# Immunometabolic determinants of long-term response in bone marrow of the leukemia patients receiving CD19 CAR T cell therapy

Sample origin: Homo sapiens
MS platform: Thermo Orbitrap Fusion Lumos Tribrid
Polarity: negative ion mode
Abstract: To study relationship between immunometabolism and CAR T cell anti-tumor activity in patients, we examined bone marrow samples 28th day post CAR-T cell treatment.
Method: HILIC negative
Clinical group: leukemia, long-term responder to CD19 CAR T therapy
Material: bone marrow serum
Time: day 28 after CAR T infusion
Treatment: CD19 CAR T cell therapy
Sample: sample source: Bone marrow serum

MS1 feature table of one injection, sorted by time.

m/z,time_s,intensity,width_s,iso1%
269.2487,75,3.3e5,9,-
256.0762,75,2.6e5,10,-
96.9601,75,2.0e5,13,-
209.1183,75,1.9e5,4,-
197.1547,75,1.5e5,3,-
357.0871,75,1.4e5,2,-
98.0248,75,1.3e5,9,-
281.2568,75,1.3e5,6,-
206.1550,75,1.3e5,9,-
292.1918,75,1.2e5,8,-
255.1965,75,1.1e5,12,-
82.9541,75,1.1e5,4,-
118.9328,75,8.5e4,4,-
255.0642,75,7.9e4,5,-
285.2074,76,1.0e6,3,14
309.2072,76,7.8e5,3,-
313.1195,76,6.5e5,13,-
319.1916,76,5.4e5,5,-
333.2073,76,5.4e5,2,27
212.0499,76,4.7e5,9,-
321.2075,76,4.0e5,3,-
561.4878,76,3.3e5,4,-
167.1078,76,2.8e5,4,-
237.9697,76,2.3e5,8,-
299.2226,76,2.0e5,4,-
376.0588,76,1.7e5,2,-
288.0132,76,1.7e5,8,-
241.2175,76,1.6e5,21,-
136.8917,76,1.6e5,5,-
351.2549,76,1.5e5,3,-
211.0976,76,1.5e5,4,-
389.1640,76,1.4e5,5,-
121.0444,76,1.2e5,17,-
606.2335,76,1.1e5,5,-
411.3485,76,5.1e5,6,20
195.1391,76,2.8e5,5,-
505.4266,76,2.8e5,5,48
453.3952,76,2.0e5,4,-
533.4574,76,1.6e5,5,-
160.9115,76,1.6e5,73,-
307.1915,76,1.4e5,4,-
179.0715,76,1.2e5,8,-
399.1849,76,1.2e5,5,-
166.0146,76,8.1e4,8,-
341.1970,77,1.3e6,5,20
371.1899,77,1.1e6,4,19
503.4109,77,1.0e6,5,35
531.4422,77,5.6e5,4,38
431.1386,77,2.8e5,3,-
235.9719,77,2.2e5,10,-
479.4109,77,1.5e5,5,-
429.1959,77,1.4e5,6,-
511.2739,77,1.4e5,3,-
160.0404,77,1.2e5,9,-
172.0405,77,1.1e5,5,-
239.0926,78,9.0e5,4,17
529.4266,78,8.2e5,4,45
654.2717,78,7.2e5,5,43
555.4424,78,5.2e5,5,38
477.3951,78,5.2e5,5,30
113.9889,78,3.7e5,239,-
515.4110,78,2.3e5,4,-
111.0088,78,2.3e5,3,-
215.0924,78,2.3e5,4,-
422.2037,78,2.2e5,2,-
229.1083,78,2.1e5,5,-
257.1028,78,1.7e5,4,-
162.9824,78,1.6e5,78,-
253.1345,78,1.6e5,2,-
439.3800,78,1.4e5,6,-
114.0196,78,1.3e5,9,-
157.1235,78,9.5e4,6,-
285.1246,78,1.3e6,3,-
501.3954,78,1.3e6,6,37
357.1921,78,1.1e6,2,14
475.3795,78,1.1e6,5,30
549.4530,78,9.9e5,5,35
159.9392,78,8.5e5,7,13
451.3796,78,6.9e5,4,31
415.2168,78,4.5e5,4,-
459.3486,78,3.9e5,4,38
437.3641,78,3.8e5,4,-
199.0071,78,2.6e5,7,-
397.3327,78,2.2e5,7,-
527.4109,78,1.6e5,3,-
191.0199,78,1.1e5,4,-
135.9711,78,1.1e5,6,-
423.3484,79,9.3e5,4,33
435.3484,79,8.4e5,5,-
451.3434,79,7.2e5,7,30
547.4372,79,6.4e5,7,39
499.3799,79,4.8e5,4,32
551.4679,79,4.0e5,7,42
305.2157,79,3.2e5,13,-
395.3170,79,2.8e5,8,-
409.3328,79,2.4e5,8,-
182.0460,79,2.0e5,3,-
431.3171,79,1.1e6,3,-
178.2974,79,4.9e5,4,-
471.3483,79,4.9e5,5,32
571.4376,79,4.4e5,5,31
461.3642,79,4.1e5,3,-
291.2000,79,3.7e5,13,-
469.3536,79,2.9e5,5,-
207.0121,79,2.5e5,3,-
293.2127,79,1.9e5,7,-
104.0100,79,1.6e5,45,-
411.9925,79,1.5e5,2,-
577.4840,80,1.2e6,7,38
545.4218,80,9.1e5,4,35
73.5151,80,7.4e5,3,-
73.5137,80,5.4e5,3,-
579.4995,80,5.3e5,4,58
330.0324,80,4.6e5,4,-
92.0506,80,4.4e5,3,-
462.0763,80,3.3e5,2,-
122.9758,80,2.6e5,6,-
479.3744,80,2.3e5,6,-
332.0297,80,1.9e5,3,-
288.0029,80,1.8e5,12,-
238.0287,80,1.7e5,3,-
316.0372,80,1.7e5,7,-
497.3856,80,1.5e5,4,-
385.6094,80,1.4e5,2,-
105.0163,80,1.2e5,4,-
116.0718,80,1.1e5,6,-
114.9899,80,8.6e4,11,-
417.3015,81,9.8e5,4,27
397.1693,81,8.7e5,4,-
331.1763,81,7.0e5,3,-
150.0561,81,6.0e5,3,-
388.2531,81,5.9e5,2,-
249.0076,81,5.1e5,4,-
652.1151,81,5.1e5,4,-
597.5026,81,5.0e5,5,-
407.3171,81,4.7e5,5,26
377.2336,81,4.2e5,3,-
403.3586,81,4.0e5,4,-
625.0962,81,2.7e5,7,-
569.4778,81,2.6e5,6,-
453.2322,81,2.4e5,5,-
251.0369,81,2.3e5,5,-
436.3519,81,2.1e5,5,-
543.4059,81,1.7e5,4,-
433.3328,81,1.2e6,4,32
453.3590,81,9.0e5,4,32
515.3746,81,8.5e5,5,43
393.3014,81,8.0e5,5,34
110.9758,81,7.5e5,5,-
393.1955,81,6.2e5,8,23
425.3278,81,5.5e5,6,-
405.3014,81,4.6e5,8,39
227.9973,81,4.4e5,10,-
386.2374,81,3.4e5,2,-
455.3381,81,2.3e5,14,-
477.3591,81,2.0e5,5,-
475.3433,81,1.9e5,3,-
381.3011,81,1.4e5,4,-
587.4322,81,1.3e5,3,-
567.4634,82,1.2e6,6,42
565.4478,82,9.2e5,5,40
429.3015,82,9.0e5,3,25
449.3277,82,8.0e5,8,-
523.4367,82,5.4e5,8,45
487.3431,82,4.8e5,7,31
369.3012,82,4.5e5,3,-
411.3121,82,4.2e5,6,-
248.9733,82,1.8e5,66,-
495.3709,82,1.3e5,4,-
115.0765,82,1.1e5,5,-
485.3267,82,9.0e4,5,-
389.2700,82,1.2e6,8,28
355.2855,82,6.8e5,2,-
409.2964,82,5.5e5,6,-
367.2854,82,5.4e5,4,-
220.1469,82,4.9e5,6,-
589.4482,82,4.7e5,7,37
457.1543,82,4.7e5,5,-
245.0672,82,4.6e5,4,-
656.4751,82,3.7e5,3,-
563.4321,82,3.0e5,6,-
658.4907,82,2.9e5,3,-
362.2387,82,2.9e5,4,-
423.3121,82,2.8e5,6,-
530.3702,82,2.5e5,3,-
429.1956,82,2.1e5,4,-
345.2434,82,2.1e5,3,-
172.1061,82,1.8e5,3,-
415.3070,82,1.2e5,9,-
356.1716,83,1.0e6,4,18
600.4127,83,7.0e5,2,-
161.9137,83,6.2e5,4,-
513.4155,83,5.1e5,3,-
526.3389,83,3.0e5,4,-
415.2858,83,2.8e5,4,-
528.3545,83,2.6e5,5,-
611.4896,83,2.2e5,3,-
364.2576,83,1.9e5,7,-
379.1955,83,1.3e5,10,-
239.0754,83,1.2e6,3,-
137.0244,83,3.3e5,4,-
403.2857,83,2.8e5,6,-
459.3121,83,2.7e5,6,-
602.4275,83,2.5e5,4,-
319.2306,83,2.0e5,14,-
204.9812,83,2.0e5,3,-
353.2699,84,1.2e6,4,21
297.2435,84,1.1e6,3,20
277.1445,84,8.9e5,3,-
158.0374,84,8.8e5,2,-
415.2165,84,7.1e5,3,27
361.2385,84,6.3e5,5,-
295.2279,84,6.0e5,3,-
315.2541,84,4.9e5,5,-
379.2855,84,4.8e5,6,38
209.1546,84,2.9e5,3,-
609.4743,84,2.5e5,8,-
465.3221,84,2.0e5,7,-
549.3806,84,1.7e5,6,-
607.4589,84,1.6e5,6,-
112.9830,84,1.4e5,22,-
349.2385,85,1.2e6,3,21
309.1711,85,1.0e6,6,19
363.2543,85,9.0e5,7,-
507.3694,85,8.2e5,5,41
267.1966,85,7.7e5,2,-
269.2122,85,7.1e5,3,-
407.2806,85,6.8e5,5,27
533.3851,85,6.2e5,8,38
115.0037,85,6.0e5,13,-
163.0765,85,5.8e5,12,-
505.3540,85,4.4e5,8,36
277.1838,85,4.0e5,13,-
182.9886,85,3.6e5,74,-
467.3379,85,3.3e5,7,-
425.2008,85,3.3e5,5,-
477.3227,85,2.9e5,9,-
553.4114,85,2.7e5,6,-
211.1340,85,2.4e5,11,-
401.2005,85,2.3e5,5,-
202.0874,85,2.2e5,2,-
559.3996,85,1.9e5,5,-
421.2967,85,1.7e5,9,-
158.9118,85,1.5e5,28,-
250.1449,85,1.5e5,63,-
503.3386,85,1.4e5,6,-
267.2329,85,1.3e5,10,-
239.1653,85,1.1e6,3,-
347.2229,85,1.1e6,3,27
323.2230,85,1.1e6,6,19
377.2698,85,1.0e6,4,24
156.0125,85,9.9e5,3,-
359.2228,85,9.3e5,3,-
479.3382,85,8.4e5,8,33
213.1496,85,8.1e5,7,-
243.1965,85,6.9e5,3,-
182.0459,85,3.9e5,3,-
183.1027,85,3.9e5,4,-
201.1496,85,3.2e5,6,-
531.3700,85,3.1e5,8,-
265.1808,85,3.0e5,2,-
237.1088,85,2.7e5,5,-
551.3958,85,2.7e5,7,-
375.2542,85,2.5e5,7,-
285.2436,85,2.4e5,2,-
381.2648,85,2.4e5,5,-
365.2336,85,2.0e5,3,-
353.2333,85,1.9e5,4,-
227.1654,85,1.7e5,5,-
379.2496,85,1.7e5,5,-
294.0642,85,1.5e5,5,-
188.0717,86,6.5e5,2,-
239.1289,86,5.4e5,3,-
385.2385,86,5.0e5,2,-
405.2652,86,3.3e5,5,-
160.0404,86,3.1e5,5,-
327.2179,86,2.9e5,3,-
507.2242,86,2.6e5,5,-
329.2336,86,2.6e5,3,-
269.1309,86,2.5e5,3,-
255.1139,86,2.3e5,3,-
138.0196,86,1.8e5,242,-
173.0720,86,1.7e5,3,-
343.2492,86,1.4e5,3,-
227.1289,86,1.4e5,21,-
257.2122,86,1.4e5,7,-
237.1497,86,1.3e5,5,-
169.0408,86,9.7e4,9,-
253.1446,86,1.0e6,5,17
361.0826,86,5.4e5,2,-
233.0189,86,5.3e5,3,-
447.3119,86,3.4e5,6,-
232.0253,86,2.0e5,10,-
265.2173,86,1.9e5,5,-
449.2911,86,1.5e5,3,-
129.0194,87,5.2e5,3,-
205.0353,87,4.6e5,3,-
427.2163,87,1.9e5,10,-
355.1888,87,1.4e5,5,-
387.1653,87,1.1e5,3,-
161.9136,88,6.8e5,5,-
319.2643,88,6.3e5,10,19
457.3540,88,6.2e5,6,36
290.9689,88,5.0e5,7,-
345.2070,88,2.5e5,5,-
374.2186,88,1.6e5,7,-
413.1644,88,4.6e5,7,-
265.0749,88,3.0e5,4,-
401.3430,88,1.4e5,13,-
146.9660,89,6.4e5,6,-
213.0438,89,4.9e5,3,-
399.1850,89,1.9e5,12,-
211.0976,89,1.9e5,9,-
162.9138,89,8.3e4,3,-
167.0826,89,3.5e5,3,-
585.3529,89,1.4e5,7,-
583.3372,89,1.1e5,5,-
143.9914,89,9.3e4,7,-
372.2029,89,7.4e4,3,-
377.2336,89,7.3e4,12,-
399.3270,90,4.6e5,8,36
557.3213,90,4.0e5,7,26
206.1550,90,1.2e5,55,-
516.3182,90,1.0e5,5,-
511.2738,91,3.3e5,6,30
387.2542,91,3.3e5,13,25
521.3852,91,1.3e5,7,-
204.9812,91,1.1e5,7,-
469.3175,91,7.1e4,3,-
265.1450,91,4.4e5,4,-
357.2649,91,1.8e5,6,-
114.0196,91,1.7e5,16,-
269.1391,91,1.0e5,6,-
495.3332,91,7.2e4,5,-
345.2800,92,3.4e5,8,33
214.0333,92,2.5e5,8,-
299.1416,92,1.6e5,4,-
341.1737,92,1.4e5,4,-
453.3226,93,9.8e5,8,33
173.1183,93,6.9e5,9,-
199.1340,93,2.1e5,14,-
235.9717,93,1.9e5,11,-
323.1865,93,1.7e5,7,-
417.2653,93,1.1e5,4,-
310.2388,93,9.4e4,3,-
312.2543,93,8.6e4,3,-
463.3071,93,7.4e4,10,-
217.0618,93,2.5e5,14,-
355.2492,93,2.1e5,8,-
537.2512,93,2.0e5,7,45
237.9697,93,1.8e5,16,-
169.0870,93,1.5e5,15,-
245.5688,93,9.6e4,4,-
519.3695,93,8.5e4,22,-
265.1809,93,8.1e4,6,-
167.0350,93,7.5e4,4,-
269.1758,94,8.1e5,6,19
273.1457,94,1.4e5,11,-
136.0404,94,9.1e4,5,-
271.1915,94,8.2e5,6,18
447.3121,94,4.8e5,4,28
239.0754,94,3.0e5,15,32
129.0307,94,1.8e5,4,-
296.1949,94,1.4e5,14,-
282.9790,94,1.2e5,9,-
581.2412,94,1.2e5,8,-
521.3490,94,1.1e5,10,-
357.1015,94,9.3e4,6,-
220.0810,94,8.5e4,7,-
174.1217,94,8.4e4,6,-
352.0575,95,4.5e5,2,-
245.0671,95,3.0e5,8,-
228.1604,95,2.8e5,7,-
225.1132,95,2.7e5,14,-
487.2736,95,1.2e5,6,-
445.2963,95,1.2e5,6,-
357.2072,95,1.1e5,10,-
73.0307,95,7.1e4,15,-
307.1916,95,1.2e6,11,21
317.0587,95,1.1e6,3,22
375.2026,95,7.2e5,6,18
284.2232,95,4.4e5,6,-
195.0448,95,1.4e5,38,-
387.1653,95,1.4e5,15,-
225.0648,95,1.4e5,16,-
390.2732,95,1.4e5,7,-
369.2648,95,1.3e5,15,-
473.2867,95,9.4e4,12,-
351.1638,95,9.2e4,10,-
269.0819,95,7.4e4,7,-
187.1340,96,1.3e6,23,11
157.0870,96,1.1e6,6,10
135.0451,96,8.4e5,6,-
305.1758,96,7.9e5,7,20
295.1915,96,7.7e5,13,-
107.0502,96,4.5e5,6,-
509.3483,96,3.2e5,3,-
171.0775,96,1.4e5,11,-
339.2183,96,6.8e4,4,-
451.3070,96,8.3e5,7,28
